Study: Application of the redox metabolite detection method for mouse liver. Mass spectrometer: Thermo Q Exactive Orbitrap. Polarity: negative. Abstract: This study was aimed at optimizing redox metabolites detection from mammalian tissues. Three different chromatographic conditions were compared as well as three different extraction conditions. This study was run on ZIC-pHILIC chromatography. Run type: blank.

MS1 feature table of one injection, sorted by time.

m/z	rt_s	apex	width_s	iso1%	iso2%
341.869	997	3.2e4	12	-	-
239.140	997	2.6e4	18	-	-
450.817	997	2.1e4	8	-	-
86.025	997	2.0e4	32	-	-
356.885	997	1.8e4	8	-	-
153.031	997	1.8e4	15	-	-
134.973	997	1.8e4	11	-	-
96.960	997	1.7e4	20	-	-
424.982	997	1.7e4	12	-	-
120.045	997	1.6e4	15	-	-
197.097	997	1.6e4	14	-	-
201.077	997	1.6e4	9	-	-
149.061	999	2.4e4	21	-	-
298.047	999	1.7e4	6	-	-
178.934	999	1.7e4	8	-	-
113.036	999	1.6e4	6	-	-
116.072	1000	2.0e4	18	-	-
114.934	1000	1.8e4	20	-	-
303.903	1000	1.8e4	8	-	-
516.789	1000	1.6e4	5	-	-
361.865	1002	3.5e4	5	-	-
224.060	1002	3.1e4	7	-	-
116.035	1002	1.9e4	47	-	-
515.287	1002	1.7e4	15	-	-
167.108	1003	1.7e4	30	-	-
126.020	1003	1.7e4	21	-	-
176.942	1003	1.6e4	11	-	-
405.847	1003	1.6e4	6	-	-
397.860	1005	3.0e4	5	-	-
182.989	1005	2.8e4	115	-	-
272.922	1005	2.7e4	8	-	-
112.999	1005	2.1e4	9	-	-
207.139	1005	2.0e4	59	-	-
83.014	1006	2.4e4	68	-	-
213.143	1006	2.3e4	51	-	-
121.041	1006	2.2e4	24	-	-
144.992	1006	2.0e4	18	-	-
134.046	1006	1.9e4	8	-	-
169.098	1006	1.6e4	12	-	-
96.977	1008	5.2e4	15	-	-
130.051	1008	1.9e4	12	-	-
97.030	1008	1.9e4	30	-	-
229.935	1008	1.8e4	5	-	-
221.155	1008	1.6e4	8	-	-
111.020	1009	3.1e4	26	-	-
251.165	1009	2.8e4	9	-	-
101.981	1009	2.3e4	6	-	-
247.912	1009	2.1e4	9	-	-
153.056	1009	2.0e4	11	-	-
305.212	1009	1.8e4	14	-	-
197.155	1011	2.0e4	17	-	-
134.047	1011	1.8e4	6	-	-
113.036	1011	1.8e4	8	-	-
161.036	1011	1.6e4	9	-	-
322.893	1011	1.6e4	6	-	-
308.883	1012	3.2e4	11	-	-
197.097	1012	1.8e4	6	-	-
174.954	1012	1.7e4	15	-	-
208.954	1012	1.7e4	8	-	-
166.051	1012	1.6e4	35	-	-
482.824	1014	2.4e4	18	-	-
181.087	1014	2.0e4	27	-	-
227.129	1014	1.8e4	15	-	-
221.118	1014	1.8e4	14	-	-
428.826	1014	1.7e4	6	-	-
134.973	1014	1.7e4	6	-	-
116.072	1014	1.6e4	14	-	-
124.040	1015	2.7e4	35	-	-
355.879	1015	2.7e4	6	-	-
196.936	1015	2.3e4	21	-	-
96.988	1015	2.3e4	18	-	-
166.041	1015	2.1e4	57	-	-
139.040	1015	1.8e4	8	-	-
125.024	1015	1.7e4	35	-	-
396.850	1015	1.6e4	5	-	-
520.811	1015	1.6e4	5	-	-
139.015	1017	2.6e4	9	-	-
197.082	1017	2.2e4	17	-	-
134.047	1017	1.7e4	11	-	-
213.143	1017	1.6e4	8	-	-
221.182	1018	3.0e4	7	-	-
99.009	1020	7.2e4	47	-	-
397.860	1020	4.0e4	3	-	-
352.865	1020	2.3e4	9	-	-
187.061	1020	2.3e4	11	-	-
123.045	1020	2.0e4	11	-	-
258.909	1020	2.0e4	12	-	-
177.040	1020	1.9e4	6	-	-
101.981	1020	1.9e4	9	-	-
173.957	1020	1.7e4	14	-	-
93.019	1020	1.6e4	23	-	-
120.045	1020	1.6e4	11	-	-
624.971	1021	1.6e4	6	-	-
514.284	1021	9.6e4	3	24	-
524.975	1021	2.4e4	6	-	-
266.151	1021	2.3e4	5	-	-
424.982	1021	1.9e4	9	-	-
628.773	1021	1.7e4	11	-	-
464.991	1021	1.6e4	6	-	-
141.056	1023	2.4e4	27	-	-
197.155	1023	2.1e4	12	-	-
221.118	1023	2.0e4	7	-	-
246.942	1023	1.7e4	17	-	-
335.900	1023	1.7e4	27	-	-
368.872	1024	2.6e4	11	-	-
134.973	1024	2.1e4	24	-	-
149.010	1024	1.8e4	6	-	-
363.865	1024	1.8e4	9	-	-
111.009	1026	7.4e4	112	-	-
80.012	1026	2.7e4	29	-	-
388.865	1026	2.2e4	4	-	-
75.045	1026	2.0e4	26	-	-
225.186	1026	1.9e4	15	-	-
408.856	1027	2.5e4	29	-	-
235.904	1027	2.3e4	5	-	-
163.113	1027	2.3e4	18	-	-
396.852	1027	2.1e4	14	-	-
375.869	1027	1.9e4	9	-	-
116.072	1027	1.8e4	14	-	-
201.077	1027	1.6e4	9	-	-
310.935	1028	2.9e4	11	-	-
429.838	1029	2.2e4	6	-	-
322.893	1029	1.8e4	5	-	-
162.020	1029	1.8e4	6	-	-
256.890	1029	1.7e4	17	-	-
622.756	1029	1.7e4	6	-	-
254.919	1030	7.2e4	157	-	-
143.916	1030	2.7e4	24	-	-
149.061	1030	2.3e4	15	-	-
173.957	1030	2.0e4	9	-	-
121.041	1030	2.0e4	8	-	-
174.955	1030	2.0e4	8	-	-
225.149	1030	1.7e4	18	-	-
92.025	1030	1.6e4	11	-	-
588.787	1030	1.6e4	6	-	-
417.856	1032	3.4e4	44	-	-
213.143	1032	2.4e4	41	-	-
343.871	1032	2.0e4	15	-	-
86.025	1032	1.9e4	12	-	-
336.868	1032	1.8e4	5	-	-
340.204	1032	1.6e4	11	-	-
125.024	1032	1.6e4	6	-	-
163.040	1033	2.5e4	60	-	-
425.843	1033	2.1e4	3	-	-
250.152	1033	2.0e4	6	-	-
123.009	1033	1.9e4	45	-	-
123.045	1033	1.7e4	15	-	-
624.971	1033	1.6e4	9	-	-
101.981	1033	1.6e4	15	-	-
606.780	1035	2.7e4	9	-	-
431.030	1035	2.1e4	5	-	-
128.997	1035	2.0e4	39	-	-
109.029	1035	1.9e4	26	-	-
272.922	1035	1.6e4	6	-	-
191.129	1036	2.1e4	91	-	-
192.103	1036	2.0e4	6	-	-
143.035	1036	2.0e4	27	-	-
200.942	1036	1.7e4	6	-	-
361.865	1038	2.8e4	3	-	-
108.045	1038	1.7e4	26	-	-
139.077	1039	2.3e4	9	-	-
197.155	1039	2.0e4	12	-	-
414.847	1039	2.0e4	6	-	-
213.150	1039	1.7e4	20	-	-
352.864	1041	2.3e4	15	-	-
388.866	1041	1.9e4	12	-	-
141.056	1041	1.9e4	17	-	-
167.108	1041	1.7e4	11	-	-
174.954	1041	1.7e4	14	-	-
196.936	1042	2.1e4	27	-	-
208.954	1042	1.9e4	17	-	-
401.872	1042	1.9e4	5	-	-
161.046	1042	1.6e4	15	-	-
83.050	1042	1.6e4	20	-	-
140.966	1044	2.8e4	54	-	-
75.045	1044	2.1e4	9	-	-
256.891	1044	1.9e4	6	-	-
227.129	1044	1.8e4	8	-	-
92.025	1044	1.8e4	11	-	-
187.134	1044	1.6e4	6	-	-
464.991	1044	1.6e4	15	-	-
168.961	1045	1.7e4	6	-	-
111.020	1047	2.4e4	66	-	-
140.035	1047	1.8e4	18	-	-
139.076	1047	1.8e4	9	-	-
173.957	1048	2.2e4	14	-	-
276.901	1048	2.1e4	19	-	-
192.103	1048	2.0e4	6	-	-
134.047	1048	1.8e4	14	-	-
267.233	1048	1.6e4	20	-	-
288.887	1050	4.8e4	5	-	-
116.940	1050	2.4e4	39	-	-
258.909	1050	2.4e4	6	-	-
178.934	1050	1.9e4	26	-	-
116.072	1050	1.8e4	17	-	-
197.097	1050	1.6e4	6	-	-
169.098	1050	1.6e4	9	-	-
405.847	1051	2.1e4	6	-	-
496.274	1053	2.3e4	5	-	-
130.087	1053	2.2e4	32	-	-
166.041	1053	2.1e4	14	-	-
126.020	1053	2.0e4	23	-	-
458.829	1053	1.9e4	6	-	-
130.051	1053	1.6e4	11	-	-
395.969	1054	4.2e4	5	-	-
512.269	1054	3.9e4	5	-	-
266.151	1054	3.9e4	6	-	-
324.988	1054	3.8e4	3	-	-
143.916	1054	2.7e4	36	-	-
154.087	1054	2.1e4	20	-	-
306.985	1056	3.0e4	6	-	-
364.991	1056	3.0e4	6	-	-
96.960	1056	2.9e4	27	-	-
255.901	1056	2.8e4	11	-	-
113.989	1056	2.5e4	15	-	-
163.113	1056	2.4e4	18	-	-
372.861	1056	2.1e4	5	-	-
197.155	1056	2.0e4	26	-	-
426.857	1056	1.9e4	8	-	-
123.020	1056	1.7e4	11	-	-
157.909	1056	1.7e4	11	-	-
414.847	1057	1.7e4	8	-	-
156.908	1059	7.9e4	39	-	-
448.837	1059	2.2e4	12	-	-
284.268	1059	2.0e4	12	-	-
163.040	1059	2.0e4	33	-	-
227.129	1059	1.9e4	11	-	-
207.139	1059	1.8e4	17	-	-
449.831	1059	1.8e4	5	-	-
134.973	1059	1.8e4	11	-	-
181.087	1059	1.6e4	8	-	-
123.009	1060	2.0e4	8	-	-
540.806	1060	1.8e4	8	-	-
168.030	1060	1.7e4	8	-	-
167.071	1060	1.6e4	8	-	-
160.910	1062	3.1e4	33	-	-
158.909	1062	2.6e4	38	-	-
246.942	1062	1.6e4	6	-	-
165.031	1063	2.5e4	27	-	-
199.134	1063	2.3e4	41	-	-
140.981	1063	2.1e4	8	-	-
112.999	1063	2.0e4	39	-	-
140.035	1063	2.0e4	15	-	-
96.988	1063	1.9e4	15	-	-
336.868	1063	1.6e4	17	-	-
250.152	1063	1.6e4	5	-	-
96.977	1065	4.4e4	15	-	-
157.051	1065	2.7e4	38	-	-
121.041	1065	2.0e4	12	-	-
447.833	1065	1.9e4	3	-	-
425.844	1065	1.6e4	5	-	-
512.269	1066	7.7e4	3	44	-
624.972	1066	8.4e4	3	-	-
434.843	1066	7.0e4	204	-	-
297.153	1066	5.4e4	3	-	-
279.127	1066	4.3e4	3	-	-
724.966	1066	4.0e4	9	-	-
183.139	1066	2.0e4	26	-	-
530.279	1066	1.6e4	3	-	-
99.009	1068	7.4e4	12	-	-
213.150	1068	2.2e4	15	-	-
134.047	1068	2.1e4	6	-	-
192.103	1068	1.8e4	11	-	-
169.135	1068	1.7e4	14	-	-
165.056	1068	1.6e4	11	-	-
109.029	1068	1.6e4	6	-	-
352.865	1069	2.0e4	8	-	-
213.143	1069	1.8e4	42	-	-
364.991	1071	2.8e4	3	-	-
224.060	1071	2.5e4	4	-	-
338.885	1071	2.7e4	6	-	-
343.871	1071	2.1e4	8	-	-
116.072	1071	1.8e4	27	-	-
221.182	1072	2.8e4	14	-	-
298.047	1072	1.7e4	5	-	-
101.981	1072	1.6e4	15	-	-
449.832	1072	1.6e4	11	-	-
99.009	1074	6.0e4	6	-	-
163.113	1074	2.3e4	9	-	-
157.909	1074	1.9e4	18	-	-
94.030	1074	1.6e4	8	-	-
149.061	1075	2.9e4	50	-	-
221.118	1075	2.2e4	5	-	-
276.901	1075	1.9e4	9	-	-
130.087	1075	1.8e4	14	-	-
178.934	1075	1.8e4	8	-	-
399.855	1075	1.7e4	23	-	-
83.050	1075	1.7e4	11	-	-
169.098	1075	1.6e4	17	-	-
562.800	1077	2.2e4	5	-	-
255.901	1077	2.1e4	11	-	-
86.025	1077	2.1e4	50	-	-
208.954	1077	1.9e4	20	-	-
467.829	1077	1.7e4	8	-	-
458.829	1078	2.3e4	6	-	-
422.858	1078	2.2e4	14	-	-
251.165	1078	2.0e4	7	-	-
191.129	1078	2.0e4	8	-	-
119.050	1078	1.8e4	23	-	-
322.894	1078	1.8e4	12	-	-
87.020	1078	1.7e4	11	-	-
449.834	1078	1.7e4	5	-	-
524.975	1080	9.0e4	4	-	-
512.269	1080	6.1e4	3	-	-
496.274	1080	2.6e4	3	-	-
364.991	1080	8.2e4	3	-	-
224.060	1080	7.4e4	3	-	-
395.969	1080	6.9e4	3	-	-
624.971	1080	6.6e4	6	-	-
99.009	1080	5.4e4	6	-	-
326.188	1080	4.7e4	3	-	-
306.985	1080	3.8e4	3	-	-
396.961	1080	3.1e4	5	-	-
163.077	1080	2.7e4	36	-	-
340.204	1080	2.3e4	6	-	-
280.983	1080	1.7e4	9	-	-
257.981	1080	1.6e4	15	-	-
235.904	1080	1.6e4	12	-	-
394.851	1081	9.3e4	250	-	-
546.824	1081	6.4e4	54	-	-
382.866	1081	3.5e4	6	-	-
335.900	1081	2.6e4	8	-	-
108.045	1081	2.4e4	17	-	-
425.843	1081	2.2e4	8	-	-
523.819	1081	1.8e4	9	-	-
72.970	1081	1.6e4	11	-	-
336.900	1081	1.6e4	6	-	-
376.907	1083	3.0e4	57	-	-
80.012	1083	2.6e4	87	-	-
166.051	1083	1.9e4	32	-	-
221.155	1083	1.9e4	18	-	-
83.050	1083	1.8e4	8	-	-
213.150	1083	1.6e4	9	-	-
96.977	1085	3.8e4	5	-	-
450.842	1085	3.2e4	36	-	-
470.838	1085	2.7e4	5	-	-
338.885	1085	2.6e4	8	-	-
246.942	1085	2.3e4	13	-	-
416.900	1085	2.3e4	35	-	-
448.837	1085	2.1e4	5	-	-
503.823	1085	1.9e4	9	-	-
370.890	1085	1.8e4	12	-	-
409.867	1085	1.7e4	8	-	-
291.895	1086	9.4e4	35	-	-
204.971	1086	6.4e4	261	-	-
270.942	1086	5.0e4	57	-	-
197.155	1086	2.2e4	6	-	-
284.268	1086	1.9e4	17	-	-
328.888	1086	1.8e4	11	-	-
396.852	1086	1.8e4	5	-	-
305.212	1086	1.7e4	9	-	-
524.830	1086	1.7e4	6	-	-
441.845	1086	1.6e4	5	-	-
221.118	1086	1.6e4	9	-	-
397.860	1088	5.6e4	25	-	-
355.879	1088	3.0e4	4	-	-
361.865	1088	2.8e4	9	-	-
96.988	1088	2.4e4	21	-	-
165.031	1088	2.4e4	14	-	-
143.035	1088	2.3e4	20	-	-
257.981	1088	1.9e4	3	-	-
134.046	1088	1.8e4	21	-	-
516.788	1088	1.7e4	7	-	-
364.874	1089	6.6e4	44	-	-
540.806	1089	2.4e4	12	-	-
375.869	1089	2.3e4	3	-	-
92.025	1089	1.9e4	18	-	-
371.871	1089	1.7e4	6	-	-
303.902	1090	2.2e4	11	-	-
347.886	1091	9.2e4	49	-	-
224.060	1091	7.1e4	6	-	-
364.991	1091	5.1e4	5	-	-
496.274	1091	4.8e4	5	-	-
96.977	1091	4.1e4	6	-	-
356.885	1091	2.3e4	9	-	-
223.076	1091	2.2e4	6	-	-
123.045	1091	2.0e4	18	-	-
153.031	1091	1.9e4	14	-	-
126.020	1091	1.9e4	21	-	-
94.030	1091	1.7e4	9	-	-
99.009	1092	7.7e4	14	-	-
824.729	1092	2.9e4	27	-	-
458.829	1092	2.1e4	12	-	-
258.909	1092	1.8e4	5	-	-
576.802	1092	1.7e4	9	-	-
177.040	1092	1.7e4	12	-	-
167.071	1092	1.6e4	6	-	-
112.999	1092	1.6e4	8	-	-
96.977	1094	4.4e4	9	-	-
288.886	1094	4.3e4	3	-	-
522.805	1094	4.2e4	18	-	-
606.780	1094	3.3e4	17	-	-
223.134	1094	2.8e4	9	-	-
272.922	1094	2.4e4	24	-	-
414.847	1094	2.3e4	3	-	-
488.829	1094	2.2e4	21	-	-
125.024	1094	2.0e4	6	-	-
167.108	1094	1.9e4	38	-	-
343.871	1094	1.6e4	3	-	-
417.856	1095	3.5e4	26	-	-
